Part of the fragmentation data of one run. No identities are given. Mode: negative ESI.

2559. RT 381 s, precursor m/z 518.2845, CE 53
Mass | int
79.9580 | 97
81.9537 | 710
82.9617 | 96
83.9580 | 96
91.9919 | 102
99.9804 | 73
150.9335 | 60
233.2031 | 63
292.0270 | 78
518.2875 | 1000

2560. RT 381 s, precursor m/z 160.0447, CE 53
Mass | int
55.4769 | 771
74.1364 | 795
86.7056 | 918
125.0527 | 1000
133.8809 | 996
151.7674 | 942

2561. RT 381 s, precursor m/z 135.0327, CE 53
Mass | int
50.9625 | 354
65.0147 | 583
91.9905 | 534
92.0265 | 1000
135.0325 | 678

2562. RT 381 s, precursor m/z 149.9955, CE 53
Mass | int
57.8585 | 582
61.8335 | 757
80.9570 | 965
91.9932 | 1000
123.1407 | 743

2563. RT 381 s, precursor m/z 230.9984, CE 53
Mass | int
62.0463 | 233
68.9958 | 1000
86.0379 | 248
95.8939 | 257
226.1811 | 271

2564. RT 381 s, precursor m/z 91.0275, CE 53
Mass | int
51.0714 | 744
51.9129 | 604
52.9430 | 651
52.9459 | 956
52.9757 | 627
52.9861 | 747
52.9903 | 654
53.9986 | 684
55.9656 | 950
58.0154 | 679
59.0600 | 833
65.9398 | 731
66.9061 | 769
67.0453 | 794
75.0282 | 898
78.0830 | 688
79.0292 | 932
79.0335 | 949
83.0000 | 785
83.0774 | 863
83.9775 | 1000

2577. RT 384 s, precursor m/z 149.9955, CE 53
Mass | int
52.1332 | 299
66.1520 | 310
106.0058 | 590
124.9729 | 455
149.9957 | 1000

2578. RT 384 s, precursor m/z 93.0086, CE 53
Mass | int
51.6775 | 229
52.8335 | 234
65.0147 | 601
65.9987 | 454
75.8634 | 240
76.3928 | 257
93.0105 | 1000

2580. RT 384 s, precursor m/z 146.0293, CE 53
Mass | int
54.4244 | 285
61.1148 | 291
72.0407 | 346
80.7040 | 368
91.9886 | 1000
123.1421 | 350
125.4884 | 386

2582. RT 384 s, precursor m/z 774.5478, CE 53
Mass | int
55.9499 | 62
78.9595 | 1000
91.9899 | 475
296.7199 | 90
373.4427 | 90
491.2120 | 85
555.3704 | 82
700.5815 | 87
774.5507 | 197

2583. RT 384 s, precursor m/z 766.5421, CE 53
Mass | int
76.9046 | 340
78.9597 | 1000
91.9921 | 582
133.0202 | 347
159.9248 | 404
202.1482 | 339
282.7889 | 361
640.3434 | 408
758.4153 | 348

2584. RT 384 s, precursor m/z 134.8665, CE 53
Mass | int
65.0147 | 248
89.0252 | 338
92.0265 | 658
134.8669 | 1000

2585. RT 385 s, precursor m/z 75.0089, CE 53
Mass | int
53.3456 | 345
75.0092 | 1000

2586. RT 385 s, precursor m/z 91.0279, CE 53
Mass | int
53.3615 | 806
61.2644 | 923
65.5831 | 861
72.0681 | 927
74.7656 | 992
85.6149 | 1000

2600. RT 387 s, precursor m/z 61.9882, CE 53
Mass | int
61.9884 | 1000

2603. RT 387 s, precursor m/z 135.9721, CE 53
Mass | int
62.0227 | 186
71.0775 | 283
91.9880 | 530
91.9939 | 529
94.0320 | 213
107.9149 | 236
120.8757 | 262
135.9727 | 1000

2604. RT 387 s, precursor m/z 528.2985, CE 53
Mass | int
79.9578 | 1000
80.9657 | 164
82.0005 | 42
106.9825 | 94
221.1863 | 46
241.9995 | 45
402.2279 | 45
403.7631 | 42
462.8139 | 51
528.3011 | 885

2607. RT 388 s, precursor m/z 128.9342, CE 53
Mass | int
50.5577 | 357
51.1867 | 384
64.6853 | 455
84.9435 | 1000
99.4929 | 395
109.3661 | 470

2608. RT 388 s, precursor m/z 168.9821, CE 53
Mass | int
72.0236 | 125
80.9656 | 1000
83.9341 | 106
91.9918 | 229
108.0714 | 147

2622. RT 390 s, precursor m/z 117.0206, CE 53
Mass | int
73.0296 | 1000
75.9293 | 98
91.9907 | 521
117.0213 | 291

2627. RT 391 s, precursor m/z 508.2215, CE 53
Mass | int
79.9577 | 1000
80.9654 | 62
91.9892 | 184
91.9955 | 71
93.9740 | 102
106.9825 | 50
142.1077 | 43
192.0347 | 88
247.1497 | 50
328.1578 | 77
330.1739 | 77
508.2213 | 155

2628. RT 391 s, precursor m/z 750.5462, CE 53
Mass | int
78.9594 | 1000
91.9928 | 435
212.8130 | 77
219.8590 | 75
379.3258 | 80
486.7512 | 78
750.5516 | 291

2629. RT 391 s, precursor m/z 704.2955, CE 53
Mass | int
68.0227 | 70
79.9578 | 1000
80.9658 | 152
91.9908 | 318
140.8385 | 81
226.2222 | 90
304.6690 | 98
318.3497 | 95
514.2850 | 609

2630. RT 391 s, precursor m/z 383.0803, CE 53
Mass | int
91.9897 | 1000
91.9950 | 279
195.0486 | 313
249.0710 | 251
272.9309 | 267
303.1249 | 462

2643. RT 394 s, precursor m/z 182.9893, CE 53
Mass | int
68.9958 | 1000
112.9870 | 242

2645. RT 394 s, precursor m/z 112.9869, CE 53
Mass | int
68.9958 | 1000
91.9878 | 48
91.9943 | 55
112.9871 | 37

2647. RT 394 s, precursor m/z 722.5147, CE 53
Mass | int
73.9460 | 47
78.9595 | 1000
85.8760 | 42
91.9930 | 53
93.9631 | 49
266.8558 | 48
332.8282 | 55
347.9566 | 52
375.8983 | 52
430.1394 | 58
472.3865 | 55
547.8012 | 50
722.5196 | 399

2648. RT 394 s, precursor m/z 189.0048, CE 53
Mass | int
59.0139 | 548
64.5715 | 104
70.3092 | 120
76.8534 | 128
91.9916 | 1000

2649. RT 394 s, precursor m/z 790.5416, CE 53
Mass | int
59.0545 | 71
78.0465 | 73
78.9594 | 1000
91.9924 | 634
283.2628 | 92
590.8846 | 83
790.5406 | 385

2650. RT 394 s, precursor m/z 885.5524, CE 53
Mass | int
78.9594 | 1000
91.9914 | 171
96.9707 | 65
98.0652 | 24
154.1761 | 23
193.9102 | 22
241.0140 | 34
250.8164 | 27
283.2637 | 38
358.3180 | 25
406.0930 | 30
488.0654 | 27

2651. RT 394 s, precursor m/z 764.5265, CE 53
Mass | int
54.2798 | 109
54.7960 | 117
70.3307 | 140
78.9593 | 1000
105.2727 | 139
181.7503 | 170
225.4758 | 140
615.2660 | 192
764.5242 | 313

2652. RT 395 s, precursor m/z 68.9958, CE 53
Mass | int
53.2142 | 897
56.7884 | 1000
57.3974 | 830

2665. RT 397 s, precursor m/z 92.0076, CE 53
Mass | int
54.4043 | 922
60.6241 | 937
63.0651 | 881
71.8331 | 1000
82.4717 | 900

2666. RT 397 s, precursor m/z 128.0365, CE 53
Mass | int
86.2186 | 172
91.9933 | 1000
97.5142 | 157
99.5148 | 166
118.7704 | 165
122.9398 | 147
128.0368 | 595

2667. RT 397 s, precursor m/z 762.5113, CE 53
Mass | int
62.9643 | 118
78.9596 | 1000
187.8407 | 96
255.2344 | 113
287.3249 | 114
635.6572 | 111
762.5127 | 396

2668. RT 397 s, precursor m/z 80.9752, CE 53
Mass | int
60.6113 | 880
61.1970 | 893
64.3357 | 893
76.6501 | 1000

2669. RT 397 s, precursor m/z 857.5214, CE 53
Mass | int
73.8962 | 35
78.9594 | 1000
91.9921 | 243
96.9706 | 71
241.0133 | 39
255.2323 | 95
317.1134 | 39
780.2178 | 63
857.5201 | 188

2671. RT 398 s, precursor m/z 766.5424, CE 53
Mass | int
78.9594 | 1000
86.9536 | 125
91.9923 | 949
317.8645 | 128
328.2442 | 136

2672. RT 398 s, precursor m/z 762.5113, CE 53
Mass | int
66.9362 | 136
70.0566 | 136
78.9594 | 665
79.0555 | 144
91.9926 | 1000
321.3497 | 172
509.5624 | 194
559.3576 | 191
615.4853 | 186

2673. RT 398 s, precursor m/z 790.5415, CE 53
Mass | int
78.9595 | 1000
91.9932 | 348
110.8534 | 196
261.3139 | 208

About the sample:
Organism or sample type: Mus musculus
Mass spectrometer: Thermo Q Exactive Orbitrap
Preparation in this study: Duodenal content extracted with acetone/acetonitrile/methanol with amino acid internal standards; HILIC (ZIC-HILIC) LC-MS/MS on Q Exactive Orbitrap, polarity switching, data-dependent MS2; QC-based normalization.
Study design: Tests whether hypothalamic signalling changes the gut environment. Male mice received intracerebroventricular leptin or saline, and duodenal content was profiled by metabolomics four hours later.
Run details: treatment: intracerebroventricular leptin; material: duodenum intestinal content; time: 4 h after injection; dose: 3 µg per mouse
Study: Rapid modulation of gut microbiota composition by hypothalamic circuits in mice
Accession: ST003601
